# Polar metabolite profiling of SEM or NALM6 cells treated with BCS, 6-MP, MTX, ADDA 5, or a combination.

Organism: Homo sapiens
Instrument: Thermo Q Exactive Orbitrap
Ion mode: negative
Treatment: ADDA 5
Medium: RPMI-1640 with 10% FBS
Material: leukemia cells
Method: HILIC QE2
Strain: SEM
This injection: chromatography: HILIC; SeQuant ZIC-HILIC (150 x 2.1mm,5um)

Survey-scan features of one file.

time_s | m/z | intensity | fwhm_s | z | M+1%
3 | 106.042 | 2.3e6 | 6 | - | -
5 | 136.042 | 1.1e6 | 44 | - | -
5 | 105.047 | 2.6e5 | 8 | - | -
5 | 135.058 | 2.4e5 | 14 | - | -
5 | 168.014 | 2.4e5 | 9 | 1 | 14
6 | 245.039 | 5.3e5 | 9 | 1 | 12
6 | 109.042 | 1.5e6 | 8 | 1 | 5
6 | 83.025 | 1.2e6 | 11 | 1 | 3
6 | 182.010 | 8.6e5 | 102 | - | -
6 | 91.030 | 8.2e5 | 8 | - | -
6 | 132.058 | 7.0e5 | 14 | 1 | 7
6 | 120.058 | 5.4e5 | 12 | - | -
6 | 130.042 | 5.0e5 | 12 | - | -
6 | 136.053 | 4.9e5 | 8 | - | -
6 | 92.025 | 4.8e5 | 12 | - | -
6 | 148.053 | 4.7e5 | 14 | - | -
6 | 124.053 | 4.4e5 | 8 | - | -
6 | 123.058 | 4.3e5 | 8 | - | -
6 | 145.053 | 4.0e5 | 14 | - | -
6 | 163.064 | 4.0e5 | 8 | - | -
6 | 134.037 | 4.0e5 | 14 | - | -
6 | 137.037 | 3.8e5 | 14 | 1 | 7
6 | 121.053 | 3.8e5 | 14 | - | -
6 | 122.037 | 3.6e5 | 14 | - | -
6 | 133.053 | 3.4e5 | 8 | - | -
6 | 118.043 | 3.4e5 | 12 | - | -
6 | 154.016 | 3.2e5 | 104 | - | -
6 | 110.037 | 3.0e5 | 6 | - | -
6 | 150.069 | 2.9e5 | 8 | - | -
6 | 121.042 | 2.9e5 | 12 | - | -
6 | 152.037 | 2.9e5 | 15 | - | -
6 | 171.069 | 2.8e5 | 14 | - | -
6 | 82.030 | 2.8e5 | 12 | - | -
6 | 82.041 | 2.8e5 | 8 | - | -
6 | 95.025 | 2.7e5 | 8 | - | -
6 | 107.045 | 2.7e5 | 6 | - | -
6 | 122.026 | 2.7e5 | 104 | - | -
6 | 157.053 | 2.6e5 | 14 | - | -
6 | 159.069 | 2.5e5 | 8 | - | -
6 | 175.064 | 2.1e5 | 14 | - | -
6 | 147.069 | 2.0e5 | 8 | - | -
6 | 162.069 | 2.0e5 | 12 | - | -
6 | 116.027 | 2.0e5 | 12 | - | -
8 | 124.000 | 2.0e5 | 71 | - | -
11 | 90.010 | 3.7e5 | 11 | - | -
12 | 107.037 | 8.8e5 | 6 | - | -
12 | 108.021 | 2.2e5 | 6 | - | -
25 | 80.965 | 1.7e6 | 11 | - | -
41 | 106.042 | 2.7e6 | 42 | - | -
46 | 92.025 | 3.6e5 | 44 | - | -
46 | 73.017 | 2.5e5 | 39 | - | -
47 | 110.037 | 2.2e5 | 92 | - | -
47 | 95.025 | 2.2e5 | 77 | - | -
47 | 82.041 | 2.2e5 | 35 | - | -
49 | 80.965 | 2.1e6 | 35 | - | -
49 | 83.025 | 1.1e6 | 42 | - | -
49 | 136.042 | 6.8e5 | 69 | - | -
49 | 137.942 | 5.2e5 | 95 | - | -
49 | 122.037 | 3.5e5 | 90 | - | -
49 | 124.053 | 3.1e5 | 44 | - | -
49 | 98.025 | 3.0e5 | 83 | - | -
49 | 111.021 | 2.6e5 | 23 | - | -
49 | 82.030 | 2.1e5 | 77 | - | -
49 | 86.025 | 2.1e5 | 92 | - | -
49 | 99.020 | 2.1e5 | 93 | - | -
49 | 125.037 | 2.0e5 | 21 | - | -
50 | 85.004 | 3.5e5 | 57 | - | -
50 | 76.988 | 1.9e5 | 42 | - | -
80 | 281.249 | 3.7e5 | 3 | - | -
86 | 119.027 | 2.2e5 | 24 | - | -
88 | 120.022 | 2.0e5 | 54 | - | -
104 | 885.555 | 1.9e6 | 7 | 1 | 55
104 | 788.549 | 8.5e5 | 7 | 1 | 50
104 | 883.539 | 2.6e5 | 7 | 1 | 58
106 | 654.305 | 7.8e5 | 4 | 1 | 30
106 | 484.306 | 4.7e5 | 4 | - | -
106 | 766.544 | 3.5e5 | 12 | 1 | 47
109 | 94.981 | 1.8e6 | 92 | - | -
109 | 107.037 | 5.9e5 | 89 | 1 | 4
110 | 364.986 | 3.6e6 | 3 | 1 | 15
110 | 227.022 | 3.1e6 | 3 | 1 | 7
110 | 347.035 | 2.6e6 | 3 | 1 | 18
110 | 654.304 | 2.4e6 | 3 | 1 | 32
110 | 454.969 | 2.1e6 | 3 | 1 | 14
110 | 265.029 | 2.0e6 | 3 | - | -
110 | 484.306 | 1.0e6 | 3 | 1 | 32
110 | 325.185 | 9.0e5 | 3 | - | -
110 | 420.034 | 7.0e5 | 3 | - | -
110 | 311.169 | 6.9e5 | 3 | - | -
110 | 265.148 | 6.5e5 | 3 | - | -
110 | 394.007 | 6.3e5 | 3 | - | -
110 | 438.992 | 4.5e5 | 3 | - | -
110 | 305.019 | 4.3e5 | 4 | - | -
110 | 408.981 | 4.3e5 | 4 | - | -
110 | 410.001 | 4.0e5 | 4 | - | -
110 | 626.274 | 3.9e5 | 3 | - | -
110 | 337.013 | 3.8e5 | 4 | - | -
110 | 274.003 | 3.7e5 | 3 | - | -
110 | 290.991 | 3.6e5 | 5 | - | -
110 | 281.249 | 3.5e5 | 3 | 1 | 27
110 | 382.997 | 3.5e5 | 4 | - | -
110 | 434.309 | 3.4e5 | 3 | - | -
110 | 312.291 | 3.0e5 | 3 | - | -
110 | 485.993 | 2.8e5 | 4 | - | -
110 | 363.979 | 2.6e5 | 3 | - | -
110 | 339.200 | 2.6e5 | 3 | - | -
110 | 410.979 | 2.6e5 | 5 | - | -
110 | 698.562 | 2.5e5 | 3 | - | -
110 | 393.769 | 2.4e5 | 5 | 2 | 33
110 | 268.983 | 2.2e5 | 3 | - | -
110 | 297.153 | 2.0e5 | 6 | - | -
110 | 847.005 | 3.6e6 | 7 | 1 | 40
110 | 279.160 | 3.4e5 | 3 | - | -
110 | 391.024 | 2.8e5 | 4 | - | -
112 | 792.543 | 2.4e5 | 7 | 1 | 42
113 | 152.990 | 1.6e6 | 7 | 1 | 10
113 | 276.987 | 1.5e6 | 3 | - | -
113 | 180.014 | 1.2e6 | 4 | - | -
113 | 275.980 | 1.0e6 | 7 | - | -
113 | 260.992 | 1.0e6 | 3 | - | -
113 | 378.987 | 8.4e5 | 10 | - | -
113 | 124.000 | 6.4e5 | 4 | - | -
113 | 224.003 | 6.4e5 | 3 | - | -
113 | 820.575 | 5.0e5 | 9 | 1 | 54
113 | 210.042 | 3.9e5 | 4 | - | -
113 | 212.003 | 3.0e5 | 4 | - | -
113 | 846.592 | 2.9e5 | 7 | - | -
113 | 94.753 | 2.7e5 | 4 | - | -
113 | 151.982 | 2.5e5 | 6 | - | -
113 | 122.992 | 2.5e5 | 4 | - | -
113 | 110.992 | 2.0e5 | 4 | - | -
113 | 818.559 | 1.9e5 | 6 | 1 | 45
114 | 293.176 | 3.0e6 | 3 | - | -
115 | 80.965 | 3.4e6 | 43 | - | -
115 | 74.025 | 2.8e5 | 93 | - | -
117 | 332.006 | 3.6e6 | 3 | - | -
117 | 255.233 | 3.3e6 | 3 | - | -
117 | 394.966 | 3.0e6 | 3 | - | -
117 | 547.963 | 2.9e6 | 3 | - | -
117 | 347.035 | 2.7e6 | 3 | 1 | 15
117 | 349.009 | 2.3e6 | 3 | - | -
117 | 309.171 | 2.3e6 | 4 | 1 | 14
117 | 374.246 | 2.2e6 | 4 | 1 | 17
117 | 454.969 | 1.6e6 | 4 | - | -
117 | 257.982 | 1.5e6 | 4 | - | -
117 | 274.003 | 1.2e6 | 3 | - | -
117 | 260.993 | 1.2e6 | 3 | - | -
117 | 276.988 | 1.2e6 | 3 | - | -
117 | 259.984 | 7.7e5 | 7 | - | -
117 | 447.135 | 7.3e5 | 6 | - | -
117 | 258.008 | 6.7e5 | 4 | - | -
117 | 408.981 | 6.2e5 | 6 | - | -
117 | 365.990 | 5.2e5 | 6 | - | -
117 | 391.024 | 3.6e5 | 4 | - | -
117 | 334.002 | 3.5e5 | 4 | - | -
117 | 378.806 | 3.1e5 | 7 | - | -
117 | 277.181 | 2.8e5 | 3 | - | -
117 | 410.979 | 2.8e5 | 6 | - | -
117 | 318.998 | 2.7e5 | 7 | - | -
117 | 227.202 | 2.7e5 | 4 | - | -
117 | 363.979 | 2.6e5 | 6 | - | -
117 | 396.962 | 2.2e5 | 4 | - | -
117 | 228.023 | 2.1e5 | 4 | - | -
117 | 423.227 | 2.1e5 | 7 | - | -
121 | 257.982 | 1.1e6 | 3 | - | -
122 | 293.176 | 3.2e6 | 6 | - | -
122 | 157.125 | 2.9e6 | 13 | 1 | 8
122 | 255.233 | 2.8e6 | 4 | 1 | 16
122 | 283.264 | 1.9e6 | 4 | - | -
122 | 820.574 | 1.2e6 | 22 | 1 | 43
122 | 347.035 | 1.2e6 | 9 | - | -
122 | 309.171 | 1.1e6 | 9 | - | -
122 | 456.974 | 1.1e6 | 3 | 1 | 22
122 | 885.555 | 9.8e5 | 4 | 1 | 37
122 | 275.980 | 9.5e5 | 7 | - | -
122 | 180.014 | 8.0e5 | 7 | - | -
122 | 792.543 | 7.6e5 | 4 | 1 | 40
122 | 846.592 | 7.4e5 | 12 | 1 | 59
122 | 171.140 | 6.9e5 | 13 | - | -
122 | 766.545 | 6.8e5 | 24 | 1 | 51
122 | 259.984 | 6.0e5 | 5 | - | -
122 | 224.003 | 5.9e5 | 4 | - | -
122 | 763.565 | 5.8e5 | 4 | 1 | 44
122 | 788.550 | 5.5e5 | 4 | 1 | 54
122 | 349.978 | 5.3e5 | 6 | 1 | 34
122 | 868.577 | 5.2e5 | 4 | 1 | 55
122 | 750.549 | 5.1e5 | 13 | 1 | 67
122 | 870.591 | 4.8e5 | 13 | - | -
122 | 818.559 | 4.7e5 | 4 | - | -
122 | 842.561 | 3.8e5 | 13 | 1 | 62
122 | 848.606 | 3.8e5 | 22 | - | -
122 | 168.967 | 3.7e5 | 7 | - | -
122 | 199.171 | 3.5e5 | 12 | - | -
122 | 764.527 | 3.3e5 | 4 | - | -
122 | 212.003 | 3.2e5 | 15 | - | -
122 | 722.516 | 3.1e5 | 4 | - | -
122 | 393.023 | 3.0e5 | 6 | - | -
122 | 219.176 | 3.0e5 | 22 | - | -
122 | 584.359 | 2.8e5 | 3 | - | -
122 | 744.558 | 2.6e5 | 4 | - | -
122 | 363.979 | 2.4e5 | 4 | - | -
122 | 498.290 | 2.3e5 | 3 | - | -
122 | 742.542 | 2.3e5 | 4 | - | -
122 | 375.249 | 2.2e5 | 6 | - | -
122 | 94.753 | 2.0e5 | 7 | - | -
123 | 454.969 | 6.4e5 | 9 | - | -
123 | 847.005 | 3.6e6 | 7 | 1 | 38
123 | 138.003 | 1.7e6 | 13 | - | -
123 | 140.019 | 3.7e5 | 12 | - | -
123 | 124.024 | 3.3e5 | 13 | - | -
123 | 771.061 | 3.3e5 | 6 | - | -
125 | 800.068 | 2.0e5 | 6 | - | -
126 | 333.092 | 1.1e6 | 7 | 1 | 16
126 | 332.072 | 1.0e6 | 5 | 1 | 14
126 | 289.102 | 1.0e6 | 7 | 1 | 16
126 | 165.042 | 6.8e5 | 18 | - | -
126 | 149.011 | 2.1e5 | 13 | - | -
128 | 90.010 | 4.2e5 | 6 | - | -
131 | 83.025 | 2.3e6 | 21 | - | -
131 | 254.052 | 2.0e6 | 9 | 1 | 12
131 | 272.051 | 1.7e6 | 7 | 1 | 11
131 | 274.003 | 1.6e6 | 3 | 1 | 10
131 | 242.053 | 1.5e6 | 3 | 1 | 16
131 | 284.050 | 1.3e6 | 9 | 1 | 15
131 | 151.011 | 1.2e6 | 13 | - | -
131 | 378.023 | 1.2e6 | 9 | - | -
131 | 123.016 | 1.2e6 | 18 | - | -
131 | 376.062 | 8.5e5 | 15 | - | -
131 | 258.008 | 7.7e5 | 3 | - | -
131 | 316.040 | 7.3e5 | 13 | 1 | 19
131 | 277.083 | 7.1e5 | 4 | 1 | 18
131 | 269.105 | 6.7e5 | 13 | - | -
131 | 212.013 | 6.4e5 | 10 | - | -
131 | 334.033 | 6.3e5 | 7 | 1 | 20
131 | 185.970 | 5.7e5 | 22 | - | -
131 | 165.032 | 5.5e5 | 13 | - | -
131 | 92.025 | 5.4e5 | 24 | - | -
131 | 288.045 | 5.0e5 | 9 | - | -
131 | 152.048 | 4.5e5 | 9 | - | -
131 | 177.079 | 4.3e5 | 9 | - | -
131 | 152.019 | 4.3e5 | 15 | - | -
131 | 153.014 | 4.3e5 | 6 | - | -
131 | 99.020 | 3.9e5 | 22 | - | -
131 | 299.115 | 3.6e5 | 13 | - | -
131 | 187.064 | 3.6e5 | 9 | - | -
131 | 97.041 | 3.3e5 | 15 | - | -
131 | 249.088 | 3.2e5 | 3 | - | -
131 | 108.021 | 3.1e5 | 18 | - | -
131 | 153.032 | 3.0e5 | 19 | - | -
131 | 254.023 | 2.9e5 | 3 | - | -
131 | 229.959 | 2.9e5 | 3 | - | -
131 | 448.082 | 2.8e5 | 3 | - | -
131 | 318.056 | 2.7e5 | 10 | - | -
131 | 329.126 | 2.7e5 | 13 | - | -
131 | 168.985 | 2.7e5 | 25 | - | -
131 | 114.021 | 2.7e5 | 18 | - | -
131 | 693.112 | 2.6e5 | 10 | 1 | 44
131 | 136.024 | 2.6e5 | 10 | - | -
131 | 304.022 | 2.5e5 | 4 | - | -
131 | 229.074 | 2.4e5 | 4 | - | -
131 | 221.083 | 2.4e5 | 7 | - | -
131 | 213.079 | 2.3e5 | 22 | - | -
131 | 188.059 | 2.2e5 | 7 | - | -
131 | 137.008 | 2.1e5 | 12 | - | -
131 | 389.129 | 2.1e5 | 9 | - | -
131 | 108.058 | 2.1e5 | 7 | - | -
131 | 360.030 | 2.1e5 | 14 | - | -
131 | 154.982 | 2.1e5 | 10 | - | -
131 | 158.037 | 2.0e5 | 7 | - | -
131 | 534.082 | 2.0e5 | 10 | - | -
132 | 394.966 | 1.8e6 | 22 | - | -
132 | 134.038 | 1.1e6 | 9 | - | -
132 | 257.982 | 1.1e6 | 5 | 1 | 13
132 | 125.037 | 5.0e5 | 9 | - | -
132 | 111.022 | 4.9e5 | 15 | - | -
132 | 164.048 | 3.4e5 | 7 | - | -
132 | 166.063 | 3.3e5 | 9 | - | -
132 | 179.059 | 2.8e5 | 9 | - | -
132 | 113.037 | 2.8e5 | 9 | - | -
132 | 166.055 | 2.7e5 | 27 | - | -
132 | 138.032 | 2.4e5 | 9 | - | -
132 | 126.021 | 2.2e5 | 18 | - | -
132 | 173.084 | 2.0e5 | 19 | - | -
134 | 98.025 | 6.5e5 | 18 | - | -
134 | 85.004 | 5.9e5 | 19 | - | -
134 | 96.009 | 3.1e5 | 22 | - | -
134 | 74.025 | 2.7e5 | 19 | - | -
135 | 80.965 | 3.1e6 | 22 | - | -
135 | 135.946 | 2.3e6 | 27 | - | -
135 | 143.109 | 2.2e6 | 15 | 1 | 10
135 | 268.073 | 2.2e6 | 9 | 1 | 16
135 | 137.942 | 7.8e5 | 28 | - | -
135 | 457.054 | 6.9e5 | 9 | - | -
135 | 128.037 | 5.2e5 | 30 | - | -
135 | 117.021 | 3.8e5 | 22 | - | -
135 | 75.009 | 3.2e5 | 21 | - | -
135 | 121.031 | 3.1e5 | 24 | - | -
135 | 87.009 | 2.8e5 | 21 | - | -
135 | 91.022 | 2.7e5 | 22 | - | -
135 | 393.982 | 2.4e5 | 9 | 1 | 12
137 | 138.021 | 2.1e6 | 22 | - | -
137 | 94.981 | 1.7e6 | 18 | - | -
137 | 212.076 | 1.2e6 | 28 | - | -
137 | 228.161 | 1.1e6 | 9 | 1 | 14
137 | 129.094 | 7.2e5 | 12 | - | -
137 | 323.035 | 3.8e5 | 9 | 1 | 8
137 | 197.997 | 3.5e5 | 13 | - | -
137 | 295.898 | 3.0e5 | 7 | - | -
137 | 279.045 | 2.0e5 | 9 | - | -
138 | 135.031 | 3.9e5 | 24 | - | -
138 | 312.055 | 2.3e5 | 9 | 1 | 8
140 | 171.104 | 6.3e5 | 12 | - | -
140 | 149.073 | 5.4e5 | 13 | - | -
140 | 646.988 | 2.5e5 | 4 | - | -
141 | 132.058 | 1.9e6 | 9 | - | -
141 | 123.058 | 1.5e6 | 6 | - | -
141 | 148.053 | 1.4e6 | 6 | - | -
141 | 147.058 | 1.2e6 | 10 | - | -
141 | 120.058 | 1.1e6 | 7 | - | -
141 | 131.038 | 1.1e6 | 9 | - | -
141 | 136.053 | 1.1e6 | 4 | - | -
141 | 91.030 | 1.1e6 | 21 | - | -
141 | 130.043 | 1.1e6 | 9 | - | -
141 | 121.053 | 1.1e6 | 9 | - | -
141 | 257.982 | 1.1e6 | 3 | 1 | 12
141 | 107.037 | 1.1e6 | 16 | - | -
141 | 163.064 | 1.0e6 | 16 | - | -
141 | 133.054 | 9.8e5 | 9 | - | -
141 | 122.037 | 9.1e5 | 16 | - | -
141 | 145.053 | 9.0e5 | 9 | - | -
141 | 124.053 | 8.3e5 | 16 | - | -
141 | 171.069 | 8.1e5 | 4 | - | -
141 | 119.027 | 7.8e5 | 9 | - | -
141 | 175.064 | 7.7e5 | 4 | - | -
141 | 157.053 | 7.4e5 | 9 | - | -
141 | 118.043 | 7.2e5 | 10 | - | -
141 | 198.991 | 7.2e5 | 22 | - | -
141 | 147.069 | 7.2e5 | 4 | - | -
141 | 162.069 | 6.9e5 | 7 | - | -
141 | 159.069 | 6.6e5 | 4 | - | -
141 | 81.046 | 6.5e5 | 18 | - | -
141 | 150.069 | 6.4e5 | 9 | - | -
141 | 110.037 | 5.9e5 | 18 | - | -
141 | 164.048 | 5.8e5 | 4 | - | -
141 | 82.041 | 5.4e5 | 18 | - | -
141 | 160.053 | 4.9e5 | 9 | - | -
141 | 246.089 | 4.8e5 | 6 | - | -
141 | 202.074 | 4.8e5 | 4 | - | -
141 | 189.079 | 4.7e5 | 9 | - | -
141 | 144.058 | 4.6e5 | 9 | - | -
141 | 150.032 | 4.6e5 | 4 | - | -
141 | 146.037 | 4.5e5 | 9 | - | -
141 | 149.048 | 4.5e5 | 9 | - | -
141 | 245.039 | 4.4e5 | 22 | - | -
141 | 178.063 | 4.3e5 | 4 | - | -
141 | 161.048 | 4.2e5 | 9 | - | -
141 | 173.048 | 4.2e5 | 4 | - | -
141 | 176.048 | 4.2e5 | 4 | - | -
141 | 110.026 | 4.1e5 | 30 | - | -
141 | 206.058 | 4.1e5 | 6 | - | -
141 | 201.079 | 4.1e5 | 4 | - | -
141 | 186.080 | 4.0e5 | 4 | - | -
141 | 216.090 | 3.8e5 | 4 | - | -
141 | 191.059 | 3.7e5 | 4 | - | -
141 | 140.048 | 3.4e5 | 4 | - | -
141 | 146.074 | 3.4e5 | 6 | - | -
141 | 400.062 | 3.4e5 | 6 | 1 | 17
141 | 214.074 | 3.3e5 | 4 | - | -
141 | 232.073 | 3.3e5 | 4 | - | -
141 | 120.022 | 3.2e5 | 18 | - | -
141 | 172.064 | 3.2e5 | 6 | - | -
141 | 138.069 | 3.2e5 | 7 | - | -
141 | 174.068 | 3.0e5 | 9 | - | -
141 | 241.085 | 2.8e5 | 3 | - | -
141 | 188.059 | 2.7e5 | 6 | - | -
141 | 198.079 | 2.7e5 | 4 | - | -
141 | 362.046 | 2.7e5 | 15 | - | -
141 | 190.063 | 2.5e5 | 9 | - | -
141 | 547.078 | 2.4e5 | 4 | - | -
141 | 185.084 | 2.4e5 | 4 | - | -
141 | 159.033 | 2.3e5 | 4 | - | -
141 | 300.045 | 2.3e5 | 17 | 1 | 6
141 | 232.085 | 2.3e5 | 4 | - | -
141 | 126.032 | 2.2e5 | 4 | - | -
141 | 414.077 | 2.2e5 | 7 | - | -
141 | 127.053 | 2.2e5 | 13 | - | -
141 | 76.970 | 2.1e5 | 15 | - | -
141 | 244.084 | 2.1e5 | 4 | - | -
141 | 183.069 | 2.0e5 | 4 | - | -
142 | 222.982 | 8.8e5 | 6 | - | -
142 | 458.067 | 6.9e5 | 6 | 1 | 27
142 | 503.982 | 3.0e5 | 4 | - | -
142 | 428.056 | 2.7e5 | 6 | - | -
142 | 263.068 | 2.4e5 | 6 | - | -
143 | 193.009 | 2.0e6 | 6 | - | -
143 | 199.976 | 1.8e6 | 4 | - | -
143 | 177.032 | 1.7e6 | 7 | - | -
143 | 163.053 | 1.1e6 | 10 | - | -
143 | 116.027 | 3.7e5 | 9 | - | -
143 | 147.021 | 3.6e5 | 9 | - | -
